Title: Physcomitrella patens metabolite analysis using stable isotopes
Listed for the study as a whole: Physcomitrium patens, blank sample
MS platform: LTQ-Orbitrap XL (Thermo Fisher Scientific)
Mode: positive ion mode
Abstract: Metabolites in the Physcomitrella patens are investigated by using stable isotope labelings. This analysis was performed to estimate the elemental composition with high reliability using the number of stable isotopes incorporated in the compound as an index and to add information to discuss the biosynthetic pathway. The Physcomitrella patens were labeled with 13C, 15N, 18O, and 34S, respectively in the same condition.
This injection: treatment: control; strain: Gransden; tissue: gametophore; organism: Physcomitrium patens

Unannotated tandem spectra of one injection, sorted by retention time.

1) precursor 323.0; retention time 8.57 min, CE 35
LARGE (> 33 %): 232.9 / 261.0 / 276.9 / 304.9. MEDIUM (8–33 %): 286.9. SMALL (≤ 8 %): 160.1 / 188.9 / 207.0 / 215.0 / 249.1 / 263.1 / 277.9 / 279.1.

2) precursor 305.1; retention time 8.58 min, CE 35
LARGE (> 33 %): 277.0 / 286.4 / 287.1. MEDIUM (8–33 %): 233.0 / 259.1 / 260.4 / 261.1. SMALL (≤ 8 %): 147.1 / 175.2 / 185.0 / 187.1 / 189.1 / 207.1 / 215.0 / 220.9 / 241.1 / 288.1 / 295.9.

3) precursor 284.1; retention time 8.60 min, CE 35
LARGE (> 33 %): 105.0 / 266.6. MEDIUM (8–33 %): 87.0. SMALL (≤ 8 %): 134.1 / 231.0 / 248.1 / 249.0 / 254.2 / 264.6 / 265.3.

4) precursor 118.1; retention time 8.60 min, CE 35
LARGE (> 33 %): 72.0.

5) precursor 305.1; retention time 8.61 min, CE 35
LARGE (> 33 %): 276.9 / 287.0. MEDIUM (8–33 %): 233.1 / 259.1 / 261.0 / 286.3. SMALL (≤ 8 %): 143.0 / 185.1 / 207.0 / 215.1 / 217.1 / 234.3 / 240.5 / 241.2 / 244.1 / 260.3 / 269.2 / 288.0.

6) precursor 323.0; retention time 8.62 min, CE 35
LARGE (> 33 %): 232.9 / 261.0 / 276.9 / 305.0. MEDIUM (8–33 %): 279.1 / 286.9 / 304.3. SMALL (≤ 8 %): 142.1 / 160.1 / 189.0 / 190.1 / 193.1 / 206.9 / 215.0 / 249.0 / 258.9 / 262.9 / 278.0.

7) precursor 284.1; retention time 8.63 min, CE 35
LARGE (> 33 %): 105.1 / 266.6. MEDIUM (8–33 %): 87.0 / 265.3. SMALL (≤ 8 %): 239.3 / 248.2 / 249.0.

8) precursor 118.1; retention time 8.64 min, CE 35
LARGE (> 33 %): 72.1.

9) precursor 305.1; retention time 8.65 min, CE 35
LARGE (> 33 %): 286.2 / 287.0. MEDIUM (8–33 %): 233.1 / 241.2 / 259.1 / 260.3 / 261.1 / 276.9. SMALL (≤ 8 %): 187.3 / 191.0 / 206.4 / 229.2 / 232.5 / 243.0 / 262.1 / 269.2 / 288.0 / 295.8.

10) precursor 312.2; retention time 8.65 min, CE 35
LARGE (> 33 %): 196.2 / 252.2. MEDIUM (8–33 %): 197.2 / 224.2 / 253.2. SMALL (≤ 8 %): 114.2 / 180.2 / 225.2 / 271.0 / 284.1 / 294.0 / 295.2.

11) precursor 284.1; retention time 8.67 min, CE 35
LARGE (> 33 %): 105.0 / 266.6. MEDIUM (8–33 %): 87.0. SMALL (≤ 8 %): 134.0 / 239.2 / 248.3 / 249.1 / 254.2 / 265.2 / 265.9.

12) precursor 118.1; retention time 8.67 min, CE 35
LARGE (> 33 %): 72.0.

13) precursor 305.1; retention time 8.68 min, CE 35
LARGE (> 33 %): 287.1. MEDIUM (8–33 %): 233.1 / 241.2 / 259.0 / 261.1 / 277.0 / 286.2. SMALL (≤ 8 %): 130.2 / 175.2 / 185.1 / 187.0 / 207.1 / 215.2 / 243.2 / 245.1 / 260.2 / 269.1 / 288.2.

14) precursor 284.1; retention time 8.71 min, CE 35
LARGE (> 33 %): 105.0 / 266.5. MEDIUM (8–33 %): 87.1. SMALL (≤ 8 %): 231.0 / 248.1 / 249.0 / 254.1 / 264.2.

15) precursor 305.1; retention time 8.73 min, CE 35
LARGE (> 33 %): 287.0. MEDIUM (8–33 %): 185.1 / 216.1 / 241.2 / 259.1 / 260.1 / 261.0 / 277.0 / 288.1. SMALL (≤ 8 %): 118.1 / 147.2 / 215.2 / 225.1 / 233.0 / 243.4 / 247.0 / 269.1 / 295.8.

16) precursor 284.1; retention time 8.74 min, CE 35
LARGE (> 33 %): 105.0 / 266.7. MEDIUM (8–33 %): 87.0 / 249.1 / 265.8. SMALL (≤ 8 %): 231.0 / 248.1 / 264.7.

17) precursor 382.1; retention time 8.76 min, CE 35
LARGE (> 33 %): 134.1 / 346.1 / 364.1. MEDIUM (8–33 %): 176.2 / 296.2 / 306.1 / 328.1. SMALL (≤ 8 %): 116.1 / 224.2 / 244.1 / 260.2 / 270.1 / 278.1 / 302.1 / 320.2 / 324.2 / 336.2 / 338.2.

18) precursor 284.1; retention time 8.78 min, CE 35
LARGE (> 33 %): 105.0 / 266.7. MEDIUM (8–33 %): 87.1. SMALL (≤ 8 %): 230.9 / 248.2 / 249.1 / 254.1 / 265.5.

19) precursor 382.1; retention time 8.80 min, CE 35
LARGE (> 33 %): 134.0 / 346.2 / 364.1. MEDIUM (8–33 %): 176.2 / 296.2 / 306.2 / 324.1 / 328.2. SMALL (≤ 8 %): 116.0 / 158.2 / 224.1 / 244.1 / 262.2 / 288.1 / 302.3 / 320.1 / 336.3 / 338.4.

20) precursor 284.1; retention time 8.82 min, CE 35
LARGE (> 33 %): 105.0 / 266.7. MEDIUM (8–33 %): 87.0. SMALL (≤ 8 %): 231.0 / 239.2 / 248.0 / 249.1 / 254.1 / 265.3.

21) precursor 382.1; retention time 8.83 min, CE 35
LARGE (> 33 %): 134.0 / 346.1 / 364.1. MEDIUM (8–33 %): 176.0 / 296.2 / 306.1 / 328.2. SMALL (≤ 8 %): 116.1 / 158.2 / 206.0 / 224.1 / 270.1 / 288.1 / 318.1 / 320.1 / 324.3 / 336.2 / 338.2.

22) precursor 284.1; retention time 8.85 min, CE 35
LARGE (> 33 %): 105.1 / 266.6. MEDIUM (8–33 %): 87.0. SMALL (≤ 8 %): 248.2 / 249.0 / 254.2 / 264.5 / 265.5.

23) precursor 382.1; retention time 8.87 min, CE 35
LARGE (> 33 %): 134.0 / 346.1 / 364.1. MEDIUM (8–33 %): 176.2 / 296.1 / 306.1 / 328.1. SMALL (≤ 8 %): 116.1 / 158.1 / 224.0 / 262.1 / 278.1 / 302.3 / 318.3 / 320.2 / 324.2 / 336.2 / 338.2.

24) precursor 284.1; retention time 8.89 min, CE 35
LARGE (> 33 %): 105.1 / 266.6. MEDIUM (8–33 %): 87.0. SMALL (≤ 8 %): 152.1 / 231.0 / 248.3 / 249.1 / 254.1 / 265.2.

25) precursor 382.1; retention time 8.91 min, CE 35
LARGE (> 33 %): 134.2 / 346.2 / 364.1. MEDIUM (8–33 %): 176.2 / 296.1 / 306.2 / 324.1 / 328.0. SMALL (≤ 8 %): 116.1 / 118.1 / 158.1 / 224.2 / 262.2 / 278.2 / 302.1 / 320.2 / 336.2 / 338.0.

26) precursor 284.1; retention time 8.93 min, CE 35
LARGE (> 33 %): 105.0 / 266.8. MEDIUM (8–33 %): 87.1 / 265.7. SMALL (≤ 8 %): 152.2 / 231.1 / 239.2 / 247.6 / 248.5 / 249.1 / 254.2 / 264.7.

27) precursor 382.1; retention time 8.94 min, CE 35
LARGE (> 33 %): 134.0 / 346.1 / 364.1. MEDIUM (8–33 %): 176.1 / 296.2 / 306.2 / 324.2 / 328.2. SMALL (≤ 8 %): 116.1 / 118.1 / 158.2 / 224.1 / 262.1 / 278.2 / 318.1 / 320.2 / 336.1 / 338.2.

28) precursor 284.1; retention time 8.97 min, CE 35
LARGE (> 33 %): 105.0 / 266.6. MEDIUM (8–33 %): 87.1 / 265.7. SMALL (≤ 8 %): 152.2 / 230.9 / 236.1 / 249.0 / 254.2.

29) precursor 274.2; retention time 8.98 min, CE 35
LARGE (> 33 %): 100.1 / 147.0. MEDIUM (8–33 %): 130.1 / 257.3. SMALL (≤ 8 %): 84.0 / 196.2 / 211.1 / 228.1 / 229.0 / 244.2 / 256.1.

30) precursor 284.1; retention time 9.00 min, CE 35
LARGE (> 33 %): 105.0 / 266.7. MEDIUM (8–33 %): 87.0. SMALL (≤ 8 %): 152.1 / 231.1 / 239.2 / 248.2 / 248.9 / 254.2 / 265.2.

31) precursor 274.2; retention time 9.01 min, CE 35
LARGE (> 33 %): 100.1 / 147.1. MEDIUM (8–33 %): 130.0 / 257.2. SMALL (≤ 8 %): 84.1 / 153.1 / 186.1 / 196.2 / 228.1 / 229.2 / 232.8 / 244.1 / 245.8 / 256.1.

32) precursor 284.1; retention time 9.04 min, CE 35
LARGE (> 33 %): 105.0 / 266.6. MEDIUM (8–33 %): 87.0. SMALL (≤ 8 %): 134.2 / 135.2 / 152.0 / 231.2 / 238.1 / 239.1 / 248.4 / 249.2 / 254.2 / 264.5 / 265.5.

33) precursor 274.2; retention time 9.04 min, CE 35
LARGE (> 33 %): 100.1 / 147.0. MEDIUM (8–33 %): 130.1 / 257.1. SMALL (≤ 8 %): 196.2 / 228.0 / 244.2 / 256.2.

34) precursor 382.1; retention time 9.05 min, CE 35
LARGE (> 33 %): 134.1 / 346.1 / 364.1. MEDIUM (8–33 %): 176.1 / 296.1 / 324.1 / 328.2. SMALL (≤ 8 %): 116.1 / 118.1 / 224.1 / 262.1 / 270.2 / 278.3 / 302.0 / 306.0 / 320.2 / 336.1 / 338.2.

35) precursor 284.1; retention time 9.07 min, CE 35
LARGE (> 33 %): 105.1 / 266.7. MEDIUM (8–33 %): 87.0. SMALL (≤ 8 %): 135.2 / 152.1 / 230.5 / 239.1 / 248.2 / 249.0 / 254.1 / 265.3 / 265.9.

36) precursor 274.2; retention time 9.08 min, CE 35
LARGE (> 33 %): 100.1 / 147.1. MEDIUM (8–33 %): 130.0 / 257.2. SMALL (≤ 8 %): 196.2 / 228.1 / 246.1 / 256.3.

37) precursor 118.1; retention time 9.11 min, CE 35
LARGE (> 33 %): 72.1.

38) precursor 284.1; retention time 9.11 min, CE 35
LARGE (> 33 %): 105.0 / 266.7. MEDIUM (8–33 %): 87.1. SMALL (≤ 8 %): 135.2 / 152.2 / 230.9 / 238.1 / 239.1 / 247.9 / 248.9 / 254.0 / 264.1 / 265.4 / 275.4.

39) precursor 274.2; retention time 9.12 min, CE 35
LARGE (> 33 %): 100.1 / 147.0. MEDIUM (8–33 %): 130.1 / 257.1. SMALL (≤ 8 %): 196.2 / 228.2 / 244.2 / 256.0.

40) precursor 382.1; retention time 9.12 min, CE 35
LARGE (> 33 %): 134.1 / 346.1 / 364.1. MEDIUM (8–33 %): 176.1 / 296.2 / 306.1 / 324.3 / 328.2. SMALL (≤ 8 %): 116.1 / 118.1 / 224.1 / 244.1 / 262.1 / 278.1 / 302.3 / 320.2 / 336.2 / 338.1.

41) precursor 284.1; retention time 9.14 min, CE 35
LARGE (> 33 %): 105.0 / 266.7. MEDIUM (8–33 %): 87.1. SMALL (≤ 8 %): 86.5 / 152.1 / 230.9 / 238.1 / 239.2 / 247.5 / 248.4 / 249.1 / 254.2 / 256.1 / 265.4.

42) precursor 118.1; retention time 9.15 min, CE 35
LARGE (> 33 %): 72.0.

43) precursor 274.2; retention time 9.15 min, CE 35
LARGE (> 33 %): 100.1 / 147.0. MEDIUM (8–33 %): 130.1 / 257.2. SMALL (≤ 8 %): 196.2 / 228.1 / 244.1 / 246.1 / 256.1.

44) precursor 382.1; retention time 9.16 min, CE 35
LARGE (> 33 %): 134.0 / 346.2 / 364.1. MEDIUM (8–33 %): 176.1 / 296.2 / 306.2 / 324.2 / 328.2. SMALL (≤ 8 %): 116.2 / 158.1 / 224.1 / 262.2 / 278.2 / 302.2 / 318.2 / 320.2 / 336.1 / 338.2.

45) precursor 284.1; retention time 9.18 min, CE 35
LARGE (> 33 %): 105.0 / 266.7. MEDIUM (8–33 %): 87.0 / 249.0. SMALL (≤ 8 %): 134.2 / 152.1 / 238.1 / 239.2 / 241.9 / 248.2 / 254.1 / 264.9 / 265.5.

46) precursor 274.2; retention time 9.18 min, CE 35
LARGE (> 33 %): 100.1 / 147.1. MEDIUM (8–33 %): 130.0 / 257.2. SMALL (≤ 8 %): 196.1 / 228.1 / 244.0 / 246.0 / 256.1.

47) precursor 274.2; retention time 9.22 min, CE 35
LARGE (> 33 %): 100.1 / 147.1. MEDIUM (8–33 %): 130.1 / 257.3. SMALL (≤ 8 %): 84.1 / 196.2 / 228.1 / 244.2 / 246.1 / 256.1.

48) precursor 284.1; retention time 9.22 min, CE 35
LARGE (> 33 %): 105.0 / 266.9. MEDIUM (8–33 %): 87.0 / 249.0 / 265.8. SMALL (≤ 8 %): 86.3 / 122.0 / 152.1 / 211.2 / 230.9 / 236.1 / 238.2 / 239.2 / 248.0 / 254.0 / 264.7.

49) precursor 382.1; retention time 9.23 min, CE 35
LARGE (> 33 %): 134.1 / 346.2 / 364.1. MEDIUM (8–33 %): 176.1 / 296.2 / 306.1 / 328.3. SMALL (≤ 8 %): 116.1 / 118.1 / 158.0 / 224.1 / 262.2 / 278.1 / 302.3 / 320.2 / 324.3 / 336.1 / 338.3.

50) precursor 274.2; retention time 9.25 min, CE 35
LARGE (> 33 %): 100.1 / 147.1. MEDIUM (8–33 %): 130.0 / 257.1. SMALL (≤ 8 %): 84.1 / 196.1 / 228.1 / 256.1.

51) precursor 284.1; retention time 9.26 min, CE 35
LARGE (> 33 %): 105.1 / 266.7. MEDIUM (8–33 %): 87.1 / 152.2. SMALL (≤ 8 %): 133.9 / 135.2 / 223.7 / 231.0 / 236.2 / 238.3 / 239.3 / 248.3 / 249.1 / 254.1 / 256.0 / 265.0 / 265.7 / 268.0.

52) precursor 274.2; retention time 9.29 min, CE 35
LARGE (> 33 %): 100.1 / 147.1. MEDIUM (8–33 %): 130.1 / 257.3. SMALL (≤ 8 %): 114.2 / 196.1 / 228.2 / 256.1.

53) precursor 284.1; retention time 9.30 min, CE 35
LARGE (> 33 %): 105.0 / 266.7. MEDIUM (8–33 %): 87.0 / 152.1 / 265.4. SMALL (≤ 8 %): 135.2 / 180.2 / 212.1 / 222.0 / 238.2 / 239.1 / 240.1 / 248.3 / 248.9 / 254.2 / 255.5 / 263.9.

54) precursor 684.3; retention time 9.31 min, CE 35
LARGE (> 33 %): 325.0 / 486.8 / 648.1 / 666.5. MEDIUM (8–33 %): 288.9 / 324.3 / 341.1 / 486.2 / 648.8 / 665.7. SMALL (≤ 8 %): 342.6 / 419.7 / 429.0 / 496.1 / 536.3 / 585.7 / 665.0 / 667.6.

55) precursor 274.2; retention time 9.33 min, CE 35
LARGE (> 33 %): 100.1 / 147.1. MEDIUM (8–33 %): 130.1 / 257.2. SMALL (≤ 8 %): 114.2 / 196.2 / 256.2.

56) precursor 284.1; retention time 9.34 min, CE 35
LARGE (> 33 %): 105.0 / 266.8. MEDIUM (8–33 %): 87.1 / 152.1 / 266.1. SMALL (≤ 8 %): 85.9 / 116.0 / 135.1 / 210.3 / 230.9 / 237.0 / 238.1 / 239.3 / 248.0 / 249.0 / 254.2 / 265.2 / 275.9.

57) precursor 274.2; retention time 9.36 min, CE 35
LARGE (> 33 %): 100.1 / 147.1. MEDIUM (8–33 %): 130.0 / 257.3. SMALL (≤ 8 %): 114.2 / 196.1 / 228.2 / 244.1 / 256.0.

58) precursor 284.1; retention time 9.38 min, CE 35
LARGE (> 33 %): 105.0 / 266.1 / 266.9. MEDIUM (8–33 %): 87.1 / 152.1. SMALL (≤ 8 %): 134.2 / 135.1 / 230.0 / 231.0 / 236.2 / 238.0 / 239.2 / 241.8 / 242.8 / 248.3 / 249.1 / 254.1 / 264.3.

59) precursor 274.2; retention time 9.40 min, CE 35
LARGE (> 33 %): 100.1 / 147.0. MEDIUM (8–33 %): 130.1 / 257.2. SMALL (≤ 8 %): 84.0 / 114.1 / 129.2 / 196.2 / 228.1 / 245.9 / 256.1.

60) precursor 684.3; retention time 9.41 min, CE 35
LARGE (> 33 %): 324.8 / 486.8. MEDIUM (8–33 %): 486.0 / 648.5 / 666.0 / 666.9. SMALL (≤ 8 %): 271.1 / 288.9 / 429.4 / 435.4 / 451.0 / 484.6 / 504.8 / 563.2 / 586.4 / 642.8 / 647.4 / 649.3.

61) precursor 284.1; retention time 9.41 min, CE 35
LARGE (> 33 %): 105.0 / 266.7. MEDIUM (8–33 %): 87.0 / 152.1 / 249.1 / 265.7. SMALL (≤ 8 %): 86.1 / 185.1 / 213.1 / 224.8 / 231.1 / 236.1 / 238.2 / 239.2 / 243.1 / 248.3 / 254.1 / 255.1.

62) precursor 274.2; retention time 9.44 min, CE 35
LARGE (> 33 %): 100.1 / 147.1. MEDIUM (8–33 %): 130.0 / 257.1. SMALL (≤ 8 %): 114.1 / 196.1 / 228.2 / 246.1 / 256.2.

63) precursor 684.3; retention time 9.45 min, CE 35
LARGE (> 33 %): 325.0 / 486.1 / 486.8 / 666.5. MEDIUM (8–33 %): 324.3 / 485.3 / 648.4 / 649.0. SMALL (≤ 8 %): 288.4 / 289.1 / 478.4 / 522.5 / 534.9 / 550.0 / 609.8 / 646.9 / 664.1 / 665.3.

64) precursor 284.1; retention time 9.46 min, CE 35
LARGE (> 33 %): 105.1 / 266.8. MEDIUM (8–33 %): 87.1 / 152.1 / 249.0 / 265.9. SMALL (≤ 8 %): 135.3 / 224.8 / 230.5 / 238.1 / 239.2 / 240.4 / 242.1 / 243.0 / 247.5 / 254.1 / 255.5 / 268.0.

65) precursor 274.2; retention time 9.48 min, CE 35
LARGE (> 33 %): 100.1 / 147.1. MEDIUM (8–33 %): 130.1 / 257.3. SMALL (≤ 8 %): 114.2 / 129.5 / 196.1 / 228.1 / 256.1.

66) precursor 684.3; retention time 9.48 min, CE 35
LARGE (> 33 %): 324.9 / 485.9 / 486.7. MEDIUM (8–33 %): 648.3 / 648.9 / 666.1 / 666.8. SMALL (≤ 8 %): 258.2 / 288.9 / 362.0 / 428.9 / 482.2 / 504.8 / 554.7 / 585.4 / 645.6 / 647.4 / 665.0.

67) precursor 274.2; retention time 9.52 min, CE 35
LARGE (> 33 %): 100.1 / 147.1. MEDIUM (8–33 %): 130.0 / 257.2. SMALL (≤ 8 %): 114.2 / 196.2 / 246.2 / 256.0.

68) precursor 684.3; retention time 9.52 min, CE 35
LARGE (> 33 %): 325.1 / 486.5. MEDIUM (8–33 %): 324.4 / 648.2 / 649.0 / 665.3 / 666.6. SMALL (≤ 8 %): 259.0 / 271.2 / 288.9 / 307.0 / 481.4 / 483.8 / 484.9 / 583.6 / 646.8 / 666.0 / 667.3.

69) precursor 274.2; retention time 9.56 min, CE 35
LARGE (> 33 %): 100.1 / 147.1. MEDIUM (8–33 %): 130.1 / 257.2. SMALL (≤ 8 %): 114.1 / 129.3 / 196.1 / 228.0 / 256.0.

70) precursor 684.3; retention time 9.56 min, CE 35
LARGE (> 33 %): 325.0 / 486.1 / 486.8 / 666.3. MEDIUM (8–33 %): 324.2 / 648.4 / 649.1. SMALL (≤ 8 %): 259.0 / 356.1 / 408.4 / 423.5 / 429.2 / 433.5 / 483.1 / 484.7 / 536.2 / 664.9 / 666.9.

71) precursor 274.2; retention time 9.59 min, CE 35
LARGE (> 33 %): 100.0 / 147.1. MEDIUM (8–33 %): 130.1 / 257.3. SMALL (≤ 8 %): 84.0 / 114.2 / 196.1 / 228.2 / 244.1 / 256.0.

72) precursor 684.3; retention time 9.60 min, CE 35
LARGE (> 33 %): 325.1 / 486.7. MEDIUM (8–33 %): 324.4 / 485.6 / 648.4 / 665.8 / 666.7. SMALL (≤ 8 %): 289.0 / 395.3 / 462.4 / 480.2 / 483.8 / 487.3 / 529.4 / 595.4 / 637.8 / 649.2 / 663.7.

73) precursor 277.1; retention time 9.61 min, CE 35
LARGE (> 33 %): 148.0. MEDIUM (8–33 %): 130.0. SMALL (≤ 8 %): 84.1 / 102.1 / 204.9 / 214.2 / 259.1 / 260.1.

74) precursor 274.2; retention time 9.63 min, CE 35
LARGE (> 33 %): 100.1 / 147.0. MEDIUM (8–33 %): 130.0 / 257.1. SMALL (≤ 8 %): 114.2 / 196.2 / 256.1.
